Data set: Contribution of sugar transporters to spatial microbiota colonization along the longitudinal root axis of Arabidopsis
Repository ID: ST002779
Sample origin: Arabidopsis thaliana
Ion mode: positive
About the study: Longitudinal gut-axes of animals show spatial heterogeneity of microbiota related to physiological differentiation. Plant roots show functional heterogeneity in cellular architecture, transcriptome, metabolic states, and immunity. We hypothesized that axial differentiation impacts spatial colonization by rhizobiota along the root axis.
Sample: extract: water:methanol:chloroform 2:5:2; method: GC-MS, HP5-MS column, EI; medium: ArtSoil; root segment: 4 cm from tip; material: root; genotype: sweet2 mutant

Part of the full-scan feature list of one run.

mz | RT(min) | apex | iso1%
401.0 | 21.47 | 4.4e3 | 44
505.1 | 21.47 | 4.4e3 | 40
324.9 | 21.47 | 2.9e3 | 34
279.0 | 21.47 | 2.7e3 | -
339.0 | 21.47 | 2.3e3 | 30
145.0 | 21.47 | 2.2e3 | -
416.0 | 21.47 | 2.1e3 | -
328.0 | 21.47 | 1.9e3 | -
206.0 | 21.47 | 1.9e3 | -
399.0 | 21.47 | 1.8e3 | -
475.0 | 21.47 | 1.6e3 | 51
344.0 | 21.47 | 1.3e3 | -
460.9 | 21.47 | 1.2e3 | -
280.0 | 21.47 | 1.1e3 | -
415.0 | 21.47 | 4.4e3 | -
417.0 | 21.47 | 1.8e3 | 34
489.0 | 21.47 | 1.5e3 | 52
353.0 | 21.47 | 1.1e3 | -
577.1 | 21.47 | 1.1e3 | 60
265.9 | 21.47 | 1.4e3 | -
235.0 | 21.48 | 1.1e3 | -
156.1 | 21.59 | 1.2e3 | -
137.0 | 21.60 | 1.5e3 | -
176.0 | 21.60 | 1.3e3 | -
297.0 | 21.60 | 1.1e3 | -
239.0 | 21.61 | 1.6e3 | -
357.0 | 21.61 | 1.5e3 | 35
205.1 | 21.61 | 4.2e3 | -
344.0 | 21.62 | 1.2e3 | -
189.0 | 21.62 | 2.1e3 | -
169.0 | 21.62 | 1.7e3 | -
129.0 | 21.62 | 6.6e3 | -
318.1 | 21.62 | 4.4e3 | -
197.0 | 21.62 | 3.5e3 | 23
289.1 | 21.62 | 3.3e3 | -
319.1 | 21.62 | 2.5e3 | -
219.0 | 21.62 | 2.5e3 | -
206.1 | 21.62 | 2.3e3 | -
143.0 | 21.62 | 1.4e3 | -
155.0 | 21.62 | 1.3e3 | -
199.0 | 21.62 | 1.2e3 | -
232.1 | 21.62 | 1.2e3 | -
230.0 | 21.63 | 2.3e3 | -
293.0 | 21.63 | 2.0e3 | -
243.0 | 21.63 | 1.7e3 | -
231.0 | 21.63 | 1.6e3 | -
271.0 | 21.63 | 1.5e3 | -
259.0 | 21.63 | 1.3e3 | -
320.1 | 21.63 | 1.2e3 | -
218.1 | 21.63 | 5.2e3 | -
305.1 | 21.63 | 3.7e3 | -
433.2 | 21.63 | 3.4e3 | 39
306.1 | 21.63 | 1.7e3 | -
233.0 | 21.63 | 1.3e3 | -
435.1 | 21.63 | 1.2e3 | 27
97.0 | 21.65 | 2.3e3 | -
97.0 | 21.72 | 2.9e3 | -
295.0 | 21.82 | 1.2e3 | -
299.0 | 21.92 | 1.6e3 | -
211.0 | 21.93 | 1.4e3 | -
201.0 | 21.93 | 1.2e3 | -
103.0 | 21.94 | 1.0e4 | 13
157.0 | 21.94 | 2.5e3 | -
130.0 | 21.94 | 2.2e3 | -
203.0 | 21.94 | 2.0e3 | -
235.0 | 21.94 | 1.9e3 | -
175.0 | 21.94 | 1.6e3 | -
158.0 | 21.94 | 1.3e3 | -
145.0 | 21.94 | 1.3e3 | -
243.1 | 21.95 | 9.0e3 | 27
271.1 | 21.95 | 8.2e3 | 24
218.1 | 21.95 | 7.3e3 | -
309.1 | 21.95 | 4.1e3 | 31
232.1 | 21.95 | 3.7e3 | -
219.1 | 21.95 | 3.7e3 | -
189.0 | 21.95 | 3.2e3 | -
293.1 | 21.95 | 2.9e3 | -
294.0 | 21.95 | 1.9e3 | -
143.0 | 21.95 | 1.8e3 | -
155.0 | 21.95 | 1.7e3 | -
233.0 | 21.95 | 1.5e3 | -
252.0 | 21.95 | 1.4e3 | -
295.0 | 21.95 | 1.3e3 | -
320.1 | 21.95 | 1.1e3 | -
450.2 | 21.95 | 6.1e3 | 38
231.1 | 21.95 | 2.7e3 | -
229.0 | 21.95 | 2.5e3 | -
101.0 | 21.95 | 2.0e3 | -
155.1 | 21.95 | 1.6e3 | -
236.0 | 21.95 | 1.4e3 | -
257.0 | 21.95 | 1.4e3 | -
259.0 | 21.95 | 1.3e3 | -
268.0 | 21.95 | 1.3e3 | -
333.1 | 21.95 | 1.2e3 | -
116.0 | 21.97 | 1.6e3 | -
190.0 | 21.99 | 1.2e3 | -
230.1 | 21.99 | 4.6e3 | -
305.1 | 21.99 | 4.6e3 | -
433.2 | 21.99 | 3.9e3 | -
293.1 | 21.99 | 3.0e3 | -
306.1 | 21.99 | 2.0e3 | -
434.2 | 21.99 | 1.8e3 | -
265.9 | 21.99 | 1.6e3 | -
344.1 | 21.99 | 1.5e3 | -
318.1 | 21.99 | 4.7e3 | -
265.0 | 21.99 | 4.1e3 | -
319.1 | 21.99 | 3.9e3 | 33
231.1 | 21.99 | 2.4e3 | -
435.1 | 21.99 | 1.4e3 | 25
141.0 | 21.99 | 1.3e3 | -
307.0 | 22.00 | 1.3e3 | -
291.1 | 22.00 | 1.2e3 | -
183.1 | 22.02 | 1.2e3 | -
361.1 | 22.14 | 2.0e3 | -
267.0 | 22.15 | 7.1e3 | -
354.1 | 22.15 | 2.8e3 | -
279.0 | 22.15 | 2.4e3 | -
265.9 | 22.15 | 1.5e3 | -
489.0 | 22.15 | 1.3e3 | -
271.0 | 22.15 | 1.2e3 | -
324.9 | 22.15 | 2.8e3 | -
268.0 | 22.15 | 2.6e3 | -
370.1 | 22.15 | 2.5e3 | -
206.0 | 22.15 | 2.4e3 | -
339.0 | 22.15 | 2.1e3 | 33
145.0 | 22.15 | 1.9e3 | -
280.0 | 22.15 | 1.3e3 | -
503.2 | 22.15 | 9.6e3 | 44
431.1 | 22.15 | 8.0e3 | 35
283.0 | 22.15 | 8.0e3 | 25
369.1 | 22.15 | 6.0e3 | -
401.0 | 22.15 | 4.1e3 | 34
205.0 | 22.15 | 3.2e3 | -
505.1 | 22.15 | 3.1e3 | 47
371.1 | 22.15 | 1.7e3 | 27
403.0 | 22.15 | 1.6e3 | 44
417.0 | 22.15 | 1.4e3 | -
577.1 | 22.15 | 1.2e3 | -
415.0 | 22.16 | 3.9e3 | 41
343.0 | 22.16 | 3.5e3 | -
328.0 | 22.16 | 2.1e3 | -
399.0 | 22.16 | 1.7e3 | 39
474.9 | 22.16 | 1.3e3 | 33
325.9 | 22.16 | 1.3e3 | -
98.0 | 22.16 | 1.2e3 | -
97.0 | 22.17 | 3.3e3 | -
169.0 | 22.18 | 2.8e3 | -
230.0 | 22.19 | 2.1e3 | -
315.0 | 22.19 | 3.4e3 | 28
243.0 | 22.19 | 1.4e3 | -
258.0 | 22.19 | 1.3e3 | -
113.1 | 22.25 | 1.2e3 | -
378.1 | 22.31 | 1.2e3 | 38
218.1 | 22.32 | 3.4e3 | -
203.0 | 22.32 | 1.3e3 | -
125.0 | 22.32 | 2.0e3 | -
205.9 | 22.33 | 1.3e3 | -
315.1 | 22.40 | 2.1e3 | -
378.1 | 22.43 | 1.5e3 | 39
62.9 | 22.52 | 1.1e3 | -
455.3 | 22.53 | 1.6e3 | 32
123.0 | 22.62 | 1.2e3 | -
121.0 | 22.65 | 1.3e3 | -
220.0 | 22.67 | 1.2e3 | -
181.0 | 22.67 | 1.2e3 | -
190.0 | 22.67 | 1.5e3 | -
119.0 | 22.68 | 6.3e3 | -
134.0 | 22.68 | 3.8e3 | -
219.0 | 22.68 | 2.4e3 | -
120.0 | 22.68 | 1.2e3 | -
143.0 | 22.68 | 1.2e3 | -
236.0 | 22.68 | 1.3e3 | -
361.1 | 22.74 | 5.3e3 | 39
264.0 | 22.74 | 2.6e3 | -
169.0 | 22.74 | 2.1e3 | -
243.0 | 22.75 | 1.9e3 | -
271.0 | 22.75 | 1.8e3 | 28
104.0 | 22.75 | 1.2e3 | -
121.0 | 22.79 | 1.2e3 | -
67.0 | 22.80 | 1.3e3 | -
211.0 | 22.83 | 1.4e3 | -
197.1 | 22.85 | 1.3e3 | -
265.9 | 22.87 | 1.3e3 | -
284.0 | 22.87 | 1.6e3 | -
341.0 | 22.87 | 9.7e3 | -
295.1 | 22.87 | 9.3e3 | 32
400.9 | 22.87 | 2.7e3 | 42
279.0 | 22.87 | 2.0e3 | -
146.0 | 22.87 | 1.7e3 | -
371.1 | 22.87 | 1.4e3 | 35
398.9 | 22.87 | 1.3e3 | -
369.1 | 22.88 | 4.4e3 | 39
342.0 | 22.88 | 3.9e3 | -
415.0 | 22.88 | 3.2e3 | 41
505.1 | 22.88 | 2.7e3 | 35
324.9 | 22.88 | 2.2e3 | -
299.0 | 22.88 | 2.1e3 | -
145.0 | 22.88 | 1.4e3 | -
325.9 | 22.88 | 1.3e3 | -
503.2 | 22.88 | 6.6e3 | 52
